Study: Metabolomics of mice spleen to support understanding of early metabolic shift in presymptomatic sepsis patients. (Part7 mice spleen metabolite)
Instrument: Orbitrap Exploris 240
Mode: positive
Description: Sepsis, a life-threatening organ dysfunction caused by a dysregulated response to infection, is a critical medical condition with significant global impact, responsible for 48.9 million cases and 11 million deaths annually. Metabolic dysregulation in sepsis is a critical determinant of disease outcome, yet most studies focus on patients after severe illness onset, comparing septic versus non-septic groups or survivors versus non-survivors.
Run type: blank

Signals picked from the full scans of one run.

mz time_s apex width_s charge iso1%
133.086 3 3.8e4 5 - -
298.877 3 3.7e4 6 - -
70.065 4 3.4e4 61 - -
161.096 4 2.9e4 78 - -
243.195 5 3.4e4 78 - -
103.050 5 2.9e4 23 - -
336.931 5 2.6e4 23 - -
183.102 5 2.6e4 78 - -
420.319 5 2.0e4 60 - -
149.023 5 2.9e4 26 - -
81.070 7 2.7e4 77 - -
253.216 7 2.1e4 55 - -
287.222 8 2.2e4 27 - -
391.284 8 2.1e4 9 - -
201.123 8 1.9e4 76 - -
376.820 8 2.6e4 16 - -
110.060 8 2.0e4 4 - -
271.883 9 4.1e4 15 - -
257.211 9 2.9e4 44 - -
243.088 9 2.2e4 23 - -
499.827 10 4.3e4 9 - -
102.970 10 3.7e4 6 - -
401.866 10 3.0e4 15 - -
476.816 10 2.9e4 14 - -
131.070 10 2.7e4 77 - -
169.097 10 2.5e4 6 - -
181.987 10 5.3e4 23 - -
498.844 10 1.9e4 6 - -
124.039 10 1.7e4 4 - -
161.981 10 1.7e4 4 - -
164.984 11 1.4e5 10 - -
278.888 11 9.6e4 9 - -
148.973 11 6.4e4 7 - -
149.972 11 6.1e4 13 - -
122.974 11 5.9e4 14 - -
145.954 11 5.5e4 27 - -
265.889 11 5.4e4 73 - -
136.990 11 5.3e4 10 - -
192.972 11 4.3e4 43 - -
149.985 11 3.8e4 18 - -
127.956 11 2.8e4 14 - -
121.990 11 2.7e4 19 - -
85.101 11 2.6e4 76 - -
111.982 11 2.5e4 13 - -
394.831 11 2.4e4 11 - -
175.026 11 2.3e4 17 - -
378.813 11 2.2e4 14 - -
273.880 11 2.0e4 5 - -
289.894 11 1.9e4 6 - -
151.969 11 1.9e4 8 - -
189.978 11 1.8e4 56 - -
104.963 12 3.5e5 18 - -
191.972 12 3.5e5 57 - -
96.982 12 2.3e5 28 - -
81.954 12 2.2e5 21 - -
88.968 12 1.6e5 13 - -
130.963 12 1.2e5 11 - -
118.979 12 1.0e5 11 - -
98.980 12 1.0e5 32 - -
131.961 12 9.2e4 17 - -
97.966 12 9.1e4 41 - -
159.982 12 8.0e4 9 - -
103.979 12 7.8e4 27 - -
173.961 12 7.7e4 39 - -
205.988 12 5.8e4 10 - -
144.983 12 5.2e4 9 - -
133.959 12 4.9e4 11 - -
145.967 12 4.7e4 16 - -
177.993 12 4.5e4 9 - -
296.899 12 3.7e4 8 - -
216.086 12 3.2e4 79 - -
158.974 12 3.1e4 13 - -
131.951 12 2.9e4 22 - -
167.972 12 2.8e4 37 - -
122.009 12 2.7e4 78 - -
86.953 12 2.5e4 6 - -
190.988 12 2.5e4 53 - -
125.071 12 2.0e4 75 - -
267.885 12 2.0e4 71 - -
364.834 12 2.0e4 7 - -
272.917 12 2.0e4 9 - -
265.875 12 1.9e4 4 - -
119.959 13 2.0e5 119 - -
281.912 13 8.3e4 16 - -
121.954 13 7.7e4 127 - -
308.936 13 5.4e4 20 - -
294.920 13 3.9e4 48 - -
488.822 13 3.7e4 54 - -
422.804 13 3.6e4 55 - -
146.974 13 2.7e4 13 - -
435.814 13 2.6e4 31 - -
678.291 13 2.5e4 30 - -
151.985 13 2.4e4 17 - -
81.053 13 2.3e4 58 - -
290.926 13 2.1e4 13 - -
281.248 13 2.0e4 14 - -
485.811 13 7.6e4 55 - -
100.932 13 4.1e4 29 - -
385.638 13 3.0e4 29 2 60
77.965 13 2.0e4 53 - -
227.201 13 1.7e4 73 - -
173.029 14 2.5e5 24 - -
403.860 14 8.6e4 17 - -
205.086 14 1.8e4 68 - -
174.029 14 1.8e4 18 - -
158.017 15 7.6e4 29 - -
127.050 15 4.2e4 75 - -
204.226 15 2.9e4 18 - -
211.108 15 2.1e4 27 - -
115.039 15 1.8e4 10 - -
157.018 15 7.9e4 29 - -
172.033 15 2.3e4 29 - -
163.964 15 2.1e4 35 - -
204.089 16 2.4e4 76 - -
243.123 16 2.4e4 54 - -
416.844 16 2.3e4 22 - -
417.840 17 1.4e5 26 - -
433.818 17 8.0e4 40 1 22
99.964 17 4.6e4 35 - -
415.845 17 4.3e4 24 - -
101.107 17 2.9e4 73 - -
141.003 17 2.4e4 14 - -
172.141 17 2.3e4 68 - -
200.184 17 1.9e4 24 - -
256.906 17 1.9e4 38 - -
446.852 18 3.5e4 27 - -
323.916 18 2.1e4 29 - -
133.966 18 2.0e4 13 - -
355.288 18 1.9e4 56 - -
175.096 18 1.8e4 67 - -
171.033 18 3.3e4 19 - -
267.896 18 2.3e4 54 - -
102.972 18 2.3e4 14 - -
160.013 19 6.0e4 30 - -
150.055 19 3.2e4 77 - -
277.881 19 2.3e4 53 - -
277.201 19 2.3e4 68 - -
99.055 19 2.0e4 59 - -
370.295 19 1.7e4 65 - -
89.964 20 4.2e5 13 - -
258.901 20 8.7e4 40 - -
430.823 20 8.1e4 38 - -
450.846 20 3.0e4 30 - -
418.840 20 2.6e4 27 - -
269.211 20 2.2e4 48 - -
448.846 21 3.1e4 34 - -
431.819 22 4.3e5 39 1 21
429.824 22 1.1e5 37 - -
167.082 22 1.8e4 69 - -
166.050 23 3.8e4 78 - -
167.107 23 1.8e4 39 - -
402.799 23 2.6e4 49 - -
328.321 23 2.0e4 61 - -
129.102 23 1.8e4 20 - -
400.800 24 1.9e5 51 - -
418.811 24 1.1e5 51 - -
102.055 24 4.1e4 80 - -
271.909 24 3.5e4 32 - -
660.308 25 3.3e4 24 - -
678.792 25 2.3e4 17 - -
127.087 25 2.2e4 77 - -
678.338 25 1.7e4 15 - -
132.066 25 2.2e4 68 - -
210.076 25 2.0e4 44 - -
97.101 27 1.9e4 64 - -
398.805 28 5.2e4 50 - -
416.816 28 2.8e4 50 - -
505.831 29 4.9e4 46 - -
401.802 30 3.4e4 48 - -
115.039 30 1.9e4 35 - -
158.029 31 6.9e4 22 - -
170.081 31 4.2e4 80 - -
260.878 31 2.2e4 46 - -
182.009 32 2.1e4 61 - -
463.827 33 4.9e4 45 - -
479.853 33 3.2e4 48 - -
102.972 33 2.4e4 4 - -
461.830 33 4.3e4 50 - -
399.804 33 3.7e4 52 - -
100.039 33 2.0e4 73 - -
480.836 35 1.1e5 49 - -
481.818 35 4.8e4 55 - -
170.997 35 2.1e4 47 - -
240.891 35 1.8e4 29 - -
217.100 36 2.0e4 67 - -
419.812 36 2.0e4 44 - -
478.840 36 2.8e4 46 - -
257.917 37 3.6e4 46 - -
582.658 37 1.9e4 52 - -
463.808 38 6.1e4 43 - -
462.825 38 2.8e5 48 - -
521.721 38 1.9e4 61 - -
143.082 38 1.9e4 67 - -
271.227 38 1.9e4 76 - -
481.837 38 1.9e4 36 - -
148.977 39 1.9e5 57 - -
482.835 39 6.3e4 45 - -
102.971 39 2.2e4 10 - -
171.996 39 2.1e4 46 - -
118.962 40 2.3e4 71 - -
472.731 40 2.1e4 36 - -
154.982 41 4.8e4 45 - -
137.970 41 8.4e4 75 - -
172.992 42 1.9e5 49 - -
118.966 43 1.5e5 53 - -
464.825 43 4.4e4 52 - -
420.810 43 2.6e4 49 - -
483.817 43 1.9e4 43 - -
169.097 43 1.8e4 66 - -
363.790 44 5.2e4 57 - -
295.891 44 4.6e4 54 - -
460.830 45 7.5e4 45 - -
85.048 45 1.9e4 71 - -
279.884 45 1.8e4 27 - -
471.795 45 1.7e4 19 - -
467.801 46 5.9e4 56 - -
261.893 46 3.7e4 73 - -
466.818 47 2.6e4 42 - -
104.951 47 2.1e4 45 - -
684.203 49 1.9e4 34 - -
484.828 51 1.1e5 57 - -
470.812 51 5.8e4 56 - -
152.071 53 3.8e4 79 - -
129.139 55 7.8e4 4 - -
417.827 56 1.8e4 5 - -
172.008 57 2.6e4 48 - -
160.181 58 2.6e4 7 - -
389.808 58 2.2e4 35 - -
349.811 58 1.7e4 51 - -
248.901 61 1.8e5 4 - -
130.965 61 9.9e4 3 - -
102.970 61 9.2e4 3 - -
230.890 61 5.2e4 4 - -
116.986 61 4.8e4 3 - -
120.957 61 4.5e4 3 - -
266.912 61 4.2e4 5 - -
446.853 61 3.8e4 5 - -
166.988 61 2.9e4 50 - -
258.251 61 2.3e4 64 - -
138.967 61 2.3e4 3 - -
376.820 61 2.2e4 5 - -
231.218 62 4.2e4 4 - -
139.965 62 3.5e4 74 - -
92.996 62 2.5e4 70 - -
176.000 62 2.0e4 56 - -
265.875 63 2.0e4 65 - -
336.803 64 5.0e4 56 - -
314.314 64 3.4e4 59 - -
115.037 65 5.1e4 4 - -
314.850 65 4.9e4 5 - -
236.072 65 2.1e4 5 - -
460.780 65 2.1e4 5 - -
189.073 65 4.9e4 4 - -
271.871 67 4.3e4 4 - -
253.860 67 3.0e4 4 - -
354.769 67 2.3e4 4 - -
90.964 67 2.2e4 53 - -
98.594 67 2.1e4 6 - -
144.997 68 5.1e4 11 - -
213.207 68 1.1e5 5 1 14
136.986 68 5.1e4 66 - -
245.234 69 3.5e4 4 - -
124.059 69 2.1e4 68 - -
485.811 70 5.0e4 16 - -
481.819 70 4.6e4 16 - -
138.981 70 2.1e4 69 - -
279.884 70 2.1e4 14 - -
130.982 70 1.8e4 5 - -
135.969 71 4.2e5 75 - -
400.800 71 1.2e5 81 - -
87.968 71 5.4e4 58 - -
107.974 71 4.7e4 46 - -
93.980 71 2.1e4 23 - -
402.799 71 1.7e4 14 - -
294.908 72 3.2e4 63 - -
144.013 72 2.8e4 25 - -
127.039 72 2.0e4 66 - -
272.881 72 1.9e4 15 - -
106.086 73 2.8e4 16 - -
70.048 73 1.9e4 69 - -
135.081 74 1.6e5 3 - -
107.086 74 5.2e4 3 - -
253.017 74 5.1e4 3 - -
152.085 74 5.0e4 3 - -
113.107 74 3.6e4 4 - -
271.897 74 2.3e4 15 - -
158.977 74 2.3e4 14 - -
72.937 74 7.5e4 223 - -
275.889 74 2.0e4 17 - -
130.981 74 1.8e4 5 - -
309.870 74 1.8e4 14 - -
505.830 75 4.4e4 16 - -
119.086 75 2.4e4 77 - -
136.953 76 8.5e4 40 - -
152.972 76 2.5e4 15 - -
104.107 77 2.5e5 3 - -
90.948 77 8.8e4 65 - -
318.792 77 5.9e4 64 - -
112.051 77 3.5e4 79 - -
133.974 77 2.7e4 61 - -
117.946 77 2.7e4 17 - -
471.795 77 2.1e4 14 - -
130.982 77 1.9e4 6 - -
118.943 77 1.7e5 48 - -
470.812 77 6.1e4 16 - -
463.827 77 4.6e4 16 - -
262.878 77 4.1e4 65 - -
181.951 77 4.0e4 15 - -
266.873 77 3.1e4 59 - -
465.807 77 2.6e4 14 - -
283.900 77 2.5e4 71 - -
150.112 77 2.4e4 8 - -
217.884 77 2.2e4 16 - -
252.144 78 4.7e4 20 - -
131.975 78 1.9e4 54 - -
485.830 79 2.1e4 16 - -
124.039 80 2.3e4 68 - -
164.128 80 2.3e4 4 - -
180.967 80 3.2e4 14 - -
330.337 80 3.1e4 59 - -
129.998 80 2.0e4 15 - -
164.948 81 6.2e4 45 - -
178.956 81 2.5e4 16 - -
73.969 83 4.2e5 218 - -
158.962 83 1.3e5 5 - -
126.055 83 6.7e4 91 - -
75.969 83 6.3e4 45 - -
116.962 83 6.3e4 27 - -
177.972 83 5.7e4 5 - -
68.130 83 2.0e5 3 - -
134.961 83 1.9e5 26 - -
68.129 83 1.5e5 3 - -
115.963 83 1.5e5 254 - -
159.946 83 1.1e5 4 - -
114.066 83 8.1e4 61 - -
175.988 83 7.8e4 48 - -
418.811 83 7.7e4 53 - -
85.028 84 2.6e5 3 - -
66.116 84 1.9e5 3 - -
193.151 84 1.6e5 3 - -
66.115 84 1.2e5 5 - -
246.862 84 8.7e4 46 - -
90.055 84 6.4e4 176 - -
71.973 84 6.1e4 5 - -
136.076 84 5.5e4 5 - -
162.112 84 1.3e5 4 - -
74.953 84 6.2e4 10 - -
244.886 87 1.9e4 7 - -
117.055 87 1.8e4 41 - -
152.972 88 2.1e4 9 - -
98.980 89 4.5e4 154 - -
104.107 89 3.5e4 9 - -
102.970 89 1.8e4 9 - -
420.788 90 1.8e4 25 - -
280.905 91 3.5e4 12 - -
217.884 91 2.3e4 9 - -
97.966 92 4.6e4 28 - -
81.954 92 7.8e4 154 - -
399.804 92 2.0e4 36 - -
252.144 93 3.1e5 4 - -
163.940 93 2.8e5 3 - -
84.044 93 2.6e5 28 - -
176.972 93 2.4e5 233 - -
484.828 93 2.1e5 30 1 17
177.956 93 2.0e5 45 - -
470.812 93 1.9e5 3 - -
480.836 93 1.8e5 4 - -
90.971 93 1.6e5 151 - -
463.809 93 1.5e5 4 - -
482.835 93 1.4e5 4 - -
112.051 93 1.2e5 3 - -
72.961 93 1.1e5 4 - -
488.822 93 1.1e5 3 - -
460.830 93 1.1e5 28 - -
322.879 93 1.0e5 50 1 12
252.897 93 1.0e5 45 - -
485.811 93 1.0e5 26 - -
467.801 93 1.0e5 29 - -
181.951 93 9.6e4 4 - -
164.948 93 9.1e4 27 - -
481.818 93 8.8e4 3 - -
146.937 93 7.8e4 29 - -
461.830 93 7.8e4 5 - -
94.065 93 6.8e4 2 - -
445.798 93 6.5e4 4 - -
180.967 93 6.5e4 8 - -
471.795 93 6.4e4 3 - -
279.884 93 6.4e4 3 - -
505.830 93 6.4e4 12 - -
309.870 93 5.6e4 3 - -
281.876 93 5.1e4 10 - -
466.819 93 5.0e4 4 - -
217.082 93 4.7e4 2 - -
132.077 93 4.5e4 2 - -
160.961 93 4.2e4 4 - -
489.806 93 4.2e4 3 - -
145.930 93 4.1e4 2 - -
468.818 93 4.1e4 4 - -
294.884 93 4.0e4 33 - -
135.945 93 4.0e4 3 - -
